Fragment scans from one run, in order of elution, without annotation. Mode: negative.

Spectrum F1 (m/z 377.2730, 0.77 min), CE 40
mass=51.1307, height=44
mass=82.4726, height=42
mass=89.8368, height=43
mass=103.0795, height=43
mass=103.4625, height=38
mass=301.7851, height=100

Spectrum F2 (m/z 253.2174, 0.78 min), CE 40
mass=127.9539, height=2
mass=253.2172, height=100

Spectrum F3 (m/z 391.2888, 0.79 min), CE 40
mass=59.0125, height=100
mass=67.9121, height=3
mass=68.0282, height=4
mass=228.1438, height=4
mass=301.7890, height=9
mass=391.2887, height=6

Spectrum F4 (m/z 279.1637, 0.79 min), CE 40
mass=96.9590, height=100
mass=128.9636, height=5
mass=145.8556, height=6
mass=279.1633, height=98

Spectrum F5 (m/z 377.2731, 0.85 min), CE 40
mass=55.5037, height=90
mass=78.5938, height=88
mass=88.4759, height=83
mass=92.4717, height=70
mass=142.4386, height=69
mass=173.4756, height=67
mass=203.2086, height=75
mass=233.5500, height=66
mass=301.7864, height=100

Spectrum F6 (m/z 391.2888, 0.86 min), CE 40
mass=59.0125, height=100
mass=80.0795, height=4
mass=301.7732, height=5
mass=301.8052, height=6
mass=309.1748, height=7

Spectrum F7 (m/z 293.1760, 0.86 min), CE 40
mass=96.9590, height=14
mass=136.0885, height=30
mass=192.1150, height=30
mass=193.1590, height=70
mass=220.1467, height=49
mass=221.1539, height=100
mass=236.1056, height=74
mass=249.1858, height=27
mass=293.1763, height=70

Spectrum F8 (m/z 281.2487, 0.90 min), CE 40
mass=146.0249, height=1
mass=281.2485, height=100

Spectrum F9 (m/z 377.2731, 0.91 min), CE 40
mass=108.8615, height=65
mass=120.1011, height=59
mass=241.7974, height=62
mass=301.7982, height=100
mass=339.7018, height=67

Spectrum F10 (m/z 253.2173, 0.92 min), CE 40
mass=116.9938, height=2
mass=253.2172, height=100

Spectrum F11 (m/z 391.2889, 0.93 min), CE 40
mass=59.0125, height=100
mass=65.1840, height=3
mass=102.3012, height=4
mass=126.4420, height=3
mass=147.2135, height=4
mass=206.4341, height=3
mass=301.7841, height=4

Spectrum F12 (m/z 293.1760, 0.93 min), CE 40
mass=71.0131, height=10
mass=96.9591, height=18
mass=101.0679, height=10
mass=127.1710, height=9
mass=136.0889, height=44
mass=192.1152, height=29
mass=193.1591, height=75
mass=220.1467, height=44
mass=221.1542, height=100
mass=236.1055, height=72
mass=249.1866, height=26
mass=274.8802, height=11
mass=293.1779, height=73

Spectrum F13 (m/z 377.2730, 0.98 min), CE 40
mass=55.3924, height=72
mass=56.2788, height=67
mass=66.4407, height=80
mass=301.8058, height=100

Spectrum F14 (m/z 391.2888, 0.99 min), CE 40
mass=53.9437, height=3
mass=59.0125, height=100
mass=301.7888, height=7
mass=336.9564, height=4

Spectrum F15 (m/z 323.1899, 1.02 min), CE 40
mass=59.0159, height=6
mass=79.9564, height=12
mass=96.9589, height=64
mass=165.1315, height=6
mass=301.7733, height=7
mass=301.8071, height=7
mass=309.0533, height=7
mass=323.1901, height=100

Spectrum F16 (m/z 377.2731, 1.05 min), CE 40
mass=50.9980, height=40
mass=62.8876, height=46
mass=186.1792, height=49
mass=278.9599, height=46
mass=301.7937, height=100

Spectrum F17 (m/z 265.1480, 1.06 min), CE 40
mass=96.9589, height=100
mass=133.0856, height=7
mass=154.8485, height=7
mass=265.1483, height=89

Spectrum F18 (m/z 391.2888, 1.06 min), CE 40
mass=51.3436, height=12
mass=54.8123, height=12
mass=59.0125, height=100
mass=59.1631, height=12
mass=68.2791, height=13
mass=104.7607, height=12
mass=107.4496, height=13
mass=112.9601, height=13
mass=196.5701, height=15
mass=298.1646, height=14

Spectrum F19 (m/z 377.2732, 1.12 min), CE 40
mass=55.0885, height=67
mass=116.6227, height=60
mass=144.2338, height=76
mass=213.7200, height=72
mass=301.7779, height=100

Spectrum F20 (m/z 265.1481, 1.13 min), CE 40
mass=67.0329, height=5
mass=96.9589, height=93
mass=143.9527, height=7
mass=178.2032, height=6
mass=265.1481, height=100

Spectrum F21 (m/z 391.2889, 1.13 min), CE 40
mass=59.0125, height=100
mass=301.7740, height=6
mass=320.0456, height=3
mass=386.9236, height=3

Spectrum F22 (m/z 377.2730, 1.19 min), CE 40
mass=58.2009, height=42
mass=60.6518, height=45
mass=69.4877, height=45
mass=71.8467, height=50
mass=95.3148, height=41
mass=101.6050, height=47
mass=145.6137, height=48
mass=153.0065, height=47
mass=158.8641, height=55
mass=262.3617, height=49
mass=301.7980, height=100

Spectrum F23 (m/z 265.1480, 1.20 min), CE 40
mass=84.8896, height=7
mass=86.0192, height=8
mass=87.9590, height=10
mass=96.9590, height=100
mass=102.9001, height=7
mass=251.1945, height=7
mass=265.1479, height=97

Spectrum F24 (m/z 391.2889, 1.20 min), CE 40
mass=50.9976, height=2
mass=53.0818, height=3
mass=59.0126, height=100
mass=301.7758, height=4
mass=345.0594, height=3
mass=385.3263, height=3

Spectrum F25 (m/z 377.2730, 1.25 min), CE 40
mass=119.9594, height=61
mass=223.8240, height=60
mass=301.7759, height=100
mass=301.8078, height=86

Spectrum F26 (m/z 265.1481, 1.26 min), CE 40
mass=55.3590, height=6
mass=58.9055, height=5
mass=95.8452, height=6
mass=96.9591, height=100
mass=97.8088, height=6
mass=243.7083, height=6
mass=265.1475, height=91

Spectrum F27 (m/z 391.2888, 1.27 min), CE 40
mass=59.0125, height=100
mass=88.8899, height=3
mass=301.7754, height=3
mass=301.8083, height=3
mass=331.2641, height=3
mass=377.0374, height=3

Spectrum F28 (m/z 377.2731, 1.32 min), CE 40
mass=97.3163, height=47
mass=136.5680, height=52
mass=301.7837, height=100
mass=360.9157, height=57

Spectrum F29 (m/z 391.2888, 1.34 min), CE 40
mass=59.0125, height=100
mass=217.2579, height=3
mass=301.8097, height=4
mass=308.2890, height=3

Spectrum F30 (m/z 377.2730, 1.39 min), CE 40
mass=56.1001, height=52
mass=62.5633, height=45
mass=89.5619, height=55
mass=208.7779, height=59
mass=301.8007, height=100

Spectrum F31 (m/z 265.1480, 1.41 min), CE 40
mass=70.9906, height=6
mass=74.0976, height=7
mass=96.9589, height=97
mass=110.8815, height=8
mass=265.1481, height=100

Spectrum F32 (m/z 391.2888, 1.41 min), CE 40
mass=59.0125, height=100
mass=85.0881, height=3
mass=89.0635, height=3
mass=111.9984, height=3
mass=197.0277, height=4
mass=301.7786, height=4
mass=368.3572, height=3

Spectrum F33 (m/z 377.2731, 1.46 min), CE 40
mass=294.9870, height=60
mass=301.7830, height=100
mass=318.3627, height=49
mass=322.2128, height=52

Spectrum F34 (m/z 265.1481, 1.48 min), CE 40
mass=73.9272, height=7
mass=96.9589, height=100
mass=208.0162, height=8
mass=265.1480, height=89

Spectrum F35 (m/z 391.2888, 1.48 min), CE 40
mass=59.0125, height=100
mass=119.0091, height=3
mass=301.7972, height=7
mass=331.2672, height=3
mass=344.2559, height=3

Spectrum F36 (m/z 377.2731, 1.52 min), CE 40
mass=66.3175, height=51
mass=95.8462, height=65
mass=108.2971, height=55
mass=134.9737, height=54
mass=278.9889, height=59
mass=301.7818, height=100

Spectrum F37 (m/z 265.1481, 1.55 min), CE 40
mass=61.1750, height=7
mass=62.4864, height=6
mass=77.5269, height=7
mass=89.9622, height=7
mass=96.9589, height=100
mass=201.6356, height=7
mass=220.4443, height=7
mass=265.1472, height=95

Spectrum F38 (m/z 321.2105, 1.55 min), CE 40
mass=96.9589, height=85
mass=100.9976, height=9
mass=207.9448, height=8
mass=301.7903, height=17
mass=321.2103, height=100

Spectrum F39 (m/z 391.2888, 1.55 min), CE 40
mass=59.0125, height=100
mass=69.6864, height=3
mass=246.4551, height=2
mass=252.2057, height=3
mass=301.7892, height=7

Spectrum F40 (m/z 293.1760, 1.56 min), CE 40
mass=96.9590, height=25
mass=136.0885, height=40
mass=192.1156, height=46
mass=193.1592, height=97
mass=220.1463, height=71
mass=221.1537, height=100
mass=225.0981, height=11
mass=236.1049, height=89
mass=249.1871, height=42
mass=288.9907, height=12
mass=293.1776, height=93

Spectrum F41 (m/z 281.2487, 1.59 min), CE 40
mass=70.3108, height=1
mass=281.2485, height=100

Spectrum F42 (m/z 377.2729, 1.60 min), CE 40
mass=55.0455, height=52
mass=55.5206, height=50
mass=80.7054, height=52
mass=130.0358, height=56
mass=158.2734, height=66
mass=256.6239, height=59
mass=301.7954, height=100

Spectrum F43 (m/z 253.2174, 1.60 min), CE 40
mass=182.9206, height=2
mass=253.2172, height=100

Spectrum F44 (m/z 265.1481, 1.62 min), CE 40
mass=57.3652, height=6
mass=72.2648, height=6
mass=76.4940, height=6
mass=85.7394, height=6
mass=86.6736, height=5
mass=96.9589, height=100
mass=265.1483, height=81

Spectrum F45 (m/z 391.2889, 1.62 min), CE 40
mass=59.0125, height=100
mass=64.8979, height=2
mass=243.9667, height=3
mass=245.8513, height=3
mass=301.7747, height=4
mass=301.8082, height=4
mass=318.0647, height=2

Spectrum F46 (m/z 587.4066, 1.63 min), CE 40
mass=52.3492, height=16
mass=56.3160, height=15
mass=65.3265, height=14
mass=75.4981, height=15
mass=82.4516, height=14
mass=123.2997, height=14
mass=125.8506, height=15
mass=288.2932, height=100
mass=307.5084, height=16
mass=513.3721, height=50

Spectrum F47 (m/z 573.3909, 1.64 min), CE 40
mass=230.7510, height=22
mass=270.9500, height=23
mass=288.2932, height=100
mass=365.4435, height=22
mass=371.0047, height=20
mass=513.3700, height=41

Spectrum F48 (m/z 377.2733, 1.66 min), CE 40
mass=53.0425, height=70
mass=57.6048, height=74
mass=74.2490, height=68
mass=121.4902, height=76
mass=183.2986, height=75
mass=293.8254, height=87
mass=301.8046, height=100
mass=305.6190, height=77

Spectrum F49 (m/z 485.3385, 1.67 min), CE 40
mass=124.8696, height=11
mass=288.2928, height=100
mass=301.7915, height=16
mass=485.3370, height=20

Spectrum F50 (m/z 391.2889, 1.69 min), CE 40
mass=52.4695, height=2
mass=52.4731, height=2
mass=59.0125, height=100
mass=64.6861, height=2
mass=92.2649, height=2
mass=107.4494, height=2
mass=233.2762, height=3
mass=301.7856, height=4

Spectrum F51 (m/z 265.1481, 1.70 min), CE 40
mass=51.3371, height=7
mass=52.0554, height=6
mass=73.7435, height=6
mass=80.1766, height=7
mass=96.9589, height=94
mass=119.6641, height=7
mass=197.4527, height=10
mass=265.1484, height=100

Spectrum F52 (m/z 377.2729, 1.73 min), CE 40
mass=86.0165, height=45
mass=114.8970, height=51
mass=244.9100, height=47
mass=295.0694, height=48
mass=301.8046, height=100

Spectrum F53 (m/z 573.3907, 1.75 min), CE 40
mass=78.9578, height=22
mass=288.2931, height=100
mass=301.8005, height=19
mass=338.9402, height=18
mass=513.3683, height=83

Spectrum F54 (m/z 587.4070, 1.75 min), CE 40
mass=59.0127, height=19
mass=78.9581, height=16
mass=157.1772, height=6
mass=224.0681, height=8
mass=288.2931, height=100
mass=303.3470, height=7
mass=513.3702, height=82
mass=523.7588, height=6

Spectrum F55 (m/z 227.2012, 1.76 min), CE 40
mass=56.0250, height=6
mass=59.3530, height=6
mass=87.5644, height=6
mass=89.6915, height=6
mass=91.4849, height=6
mass=99.0117, height=5
mass=102.6727, height=6
mass=157.7185, height=7
mass=186.5483, height=6
mass=218.5383, height=6
mass=227.2013, height=100

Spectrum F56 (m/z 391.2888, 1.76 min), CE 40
mass=59.0126, height=100
mass=61.9115, height=2
mass=121.0790, height=2
mass=191.2217, height=2
mass=218.2645, height=2
mass=301.7861, height=6

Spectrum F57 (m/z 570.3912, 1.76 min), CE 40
mass=105.1136, height=30
mass=207.7558, height=30
mass=207.8391, height=27
mass=288.2930, height=71
mass=301.7828, height=84
mass=309.3078, height=32
mass=323.8104, height=29
mass=513.3681, height=100
mass=558.9487, height=40

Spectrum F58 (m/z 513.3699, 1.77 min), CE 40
mass=78.9580, height=16
mass=152.9952, height=3
mass=168.0425, height=5
mass=224.0692, height=7
mass=242.0796, height=3
mass=288.2925, height=100
mass=301.8084, height=4
mass=513.3695, height=31

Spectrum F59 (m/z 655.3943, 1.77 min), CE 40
mass=59.0128, height=45
mass=90.1033, height=17
mass=126.9999, height=100
mass=301.7875, height=27
mass=303.7707, height=17
mass=475.9524, height=19
mass=648.9941, height=19
mass=650.9493, height=20

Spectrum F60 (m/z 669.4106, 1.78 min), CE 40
mass=59.0125, height=100
mass=141.0161, height=67
mass=142.0965, height=9
mass=168.1702, height=10
mass=217.9465, height=9
mass=301.8093, height=11
mass=461.2322, height=10
mass=557.4128, height=10
mass=557.5135, height=11

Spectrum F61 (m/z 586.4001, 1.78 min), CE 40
mass=59.0125, height=27
mass=60.8975, height=13
mass=78.9581, height=17
mass=97.9553, height=11
mass=216.0001, height=14
mass=287.2860, height=100
mass=301.7671, height=14
mass=301.8016, height=27
mass=512.3644, height=90

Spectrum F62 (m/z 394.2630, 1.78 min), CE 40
mass=61.0078, height=27
mass=61.9871, height=100
mass=215.8022, height=26
mass=284.8676, height=27
mass=301.7972, height=42

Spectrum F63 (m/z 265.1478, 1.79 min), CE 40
mass=96.9590, height=100
mass=186.9806, height=6
mass=244.9807, height=7
mass=265.1480, height=90

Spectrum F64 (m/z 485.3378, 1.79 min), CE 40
mass=67.0365, height=6
mass=78.9581, height=15
mass=125.8471, height=4
mass=196.0382, height=9
mass=215.2711, height=7
mass=288.2923, height=100
mass=301.8009, height=18
mass=485.3381, height=31

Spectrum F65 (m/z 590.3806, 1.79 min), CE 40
mass=61.9870, height=100
mass=160.9588, height=11
mass=284.1365, height=9
mass=301.7826, height=17
mass=434.3668, height=12
mass=458.2611, height=11

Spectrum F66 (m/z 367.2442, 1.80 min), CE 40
mass=146.9723, height=74
mass=148.0667, height=82
mass=301.7788, height=74
mass=301.8129, height=100

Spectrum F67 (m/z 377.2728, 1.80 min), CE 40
mass=67.9680, height=43
mass=92.0272, height=43
mass=107.8585, height=44
mass=142.8778, height=49
mass=146.1738, height=51
mass=301.7842, height=100

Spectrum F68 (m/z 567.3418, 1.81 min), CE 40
mass=69.9505, height=15
mass=76.0053, height=13
mass=192.8252, height=16
mass=207.7569, height=16
mass=288.2938, height=100
mass=301.7829, height=24
mass=427.4002, height=18
mass=485.3389, height=57

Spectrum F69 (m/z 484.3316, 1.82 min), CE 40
mass=287.2864, height=100
mass=301.7809, height=22
mass=301.8138, height=13
mass=484.3309, height=22

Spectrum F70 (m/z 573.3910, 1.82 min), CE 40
mass=58.9545, height=4
mass=78.9580, height=14
mass=140.9877, height=5
mass=155.9639, height=4
mass=223.2470, height=5
mass=224.0686, height=8
mass=288.2926, height=100
mass=301.7810, height=12
mass=486.8970, height=4
mass=503.6939, height=4
mass=513.3688, height=85

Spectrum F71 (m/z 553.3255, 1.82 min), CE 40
mass=58.8958, height=21
mass=141.9985, height=23
mass=270.0131, height=22
mass=288.2928, height=100
mass=342.8765, height=23
mass=383.3216, height=27
mass=485.3371, height=65

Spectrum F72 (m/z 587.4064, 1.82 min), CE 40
mass=59.0127, height=17
mass=77.0581, height=5
mass=78.9579, height=23
mass=92.1269, height=5
mass=224.0668, height=9
mass=288.2925, height=99
mass=301.7778, height=7
mass=301.8074, height=7
mass=452.9896, height=7
mass=468.0948, height=6
mass=513.3685, height=100

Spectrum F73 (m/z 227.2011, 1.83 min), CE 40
mass=71.8972, height=4
mass=80.9604, height=4
mass=84.0861, height=4
mass=107.9218, height=4
mass=163.1714, height=5
mass=227.2012, height=100

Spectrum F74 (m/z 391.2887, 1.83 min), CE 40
mass=59.0125, height=100
mass=84.9777, height=2
mass=269.8728, height=2
mass=301.7764, height=3
mass=331.2673, height=2

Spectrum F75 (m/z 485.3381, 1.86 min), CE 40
mass=52.9502, height=3
mass=59.0377, height=3
mass=77.0994, height=3
mass=78.9580, height=13
mass=85.0509, height=3
mass=140.0108, height=5
mass=196.0376, height=9
mass=288.2925, height=100
mass=301.7999, height=6
mass=485.3373, height=35

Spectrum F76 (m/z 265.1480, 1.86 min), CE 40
mass=86.0122, height=6
mass=96.9590, height=100
mass=121.8622, height=6
mass=181.2273, height=7
mass=265.1477, height=96

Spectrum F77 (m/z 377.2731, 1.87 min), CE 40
mass=82.0307, height=72
mass=100.9733, height=82
mass=301.7752, height=100
mass=301.8070, height=98
mass=342.7229, height=97

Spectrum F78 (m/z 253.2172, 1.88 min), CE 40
mass=226.9719, height=2
mass=253.2172, height=100

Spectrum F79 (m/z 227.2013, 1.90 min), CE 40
mass=59.8066, height=6
mass=97.9764, height=6
mass=117.8174, height=7
mass=159.4179, height=7
mass=162.7104, height=7
mass=223.2284, height=6
mass=227.2015, height=100

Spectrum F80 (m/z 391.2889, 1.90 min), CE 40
mass=59.0126, height=100
mass=285.1206, height=2
mass=301.7743, height=3
mass=301.8078, height=2

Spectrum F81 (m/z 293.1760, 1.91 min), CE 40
mass=96.9594, height=31
mass=111.0810, height=9
mass=136.0887, height=30
mass=192.1155, height=26
mass=193.1592, height=69
mass=220.1464, height=52
mass=221.1539, height=100
mass=236.1051, height=78
mass=249.1879, height=25
mass=274.8821, height=12
mass=293.1774, height=58

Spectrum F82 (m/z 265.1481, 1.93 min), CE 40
mass=54.4490, height=5
mass=67.6389, height=6
mass=90.2560, height=9
mass=90.7872, height=6
mass=96.9589, height=100
mass=211.3993, height=7
mass=265.1481, height=84

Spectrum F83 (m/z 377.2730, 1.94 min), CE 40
mass=70.8793, height=47
mass=71.5411, height=54
mass=74.3247, height=44
mass=99.6055, height=42
mass=178.7348, height=49
mass=262.5037, height=51
mass=301.7875, height=100
mass=359.9874, height=50

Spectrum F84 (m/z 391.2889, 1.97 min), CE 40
mass=59.0125, height=100
mass=88.0501, height=2
mass=301.7784, height=4
mass=301.8126, height=2

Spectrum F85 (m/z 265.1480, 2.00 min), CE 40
mass=65.0430, height=6
mass=92.0140, height=6
mass=96.9590, height=100
mass=217.0824, height=7
mass=265.1478, height=88

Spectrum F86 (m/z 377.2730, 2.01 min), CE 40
mass=132.0350, height=71
mass=169.8112, height=71
mass=279.8635, height=81
mass=301.7810, height=100

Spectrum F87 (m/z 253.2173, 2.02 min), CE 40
mass=83.0489, height=2
mass=253.2172, height=100

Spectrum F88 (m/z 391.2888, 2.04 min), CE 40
mass=59.0125, height=100
mass=301.8015, height=3
mass=331.2670, height=3

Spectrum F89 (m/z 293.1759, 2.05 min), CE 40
mass=96.9590, height=26
mass=136.0885, height=30
mass=184.1271, height=9
mass=192.1145, height=37
mass=193.1587, height=73
mass=205.1213, height=9
mass=220.1470, height=46
mass=221.1544, height=100
mass=236.1050, height=58
mass=249.1856, height=21
mass=274.8820, height=16
mass=293.1779, height=60

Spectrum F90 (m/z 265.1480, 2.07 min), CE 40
mass=67.9431, height=6
mass=96.9590, height=95
mass=134.8427, height=6
mass=166.8676, height=6
mass=265.1478, height=100

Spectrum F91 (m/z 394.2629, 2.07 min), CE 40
mass=60.9534, height=33
mass=61.9874, height=100
mass=86.8973, height=33
mass=87.9236, height=35
mass=188.9275, height=36
mass=381.2374, height=41

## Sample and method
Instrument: Thermo Q Exactive HF hybrid Orbitrap
This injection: run type: blank
Study: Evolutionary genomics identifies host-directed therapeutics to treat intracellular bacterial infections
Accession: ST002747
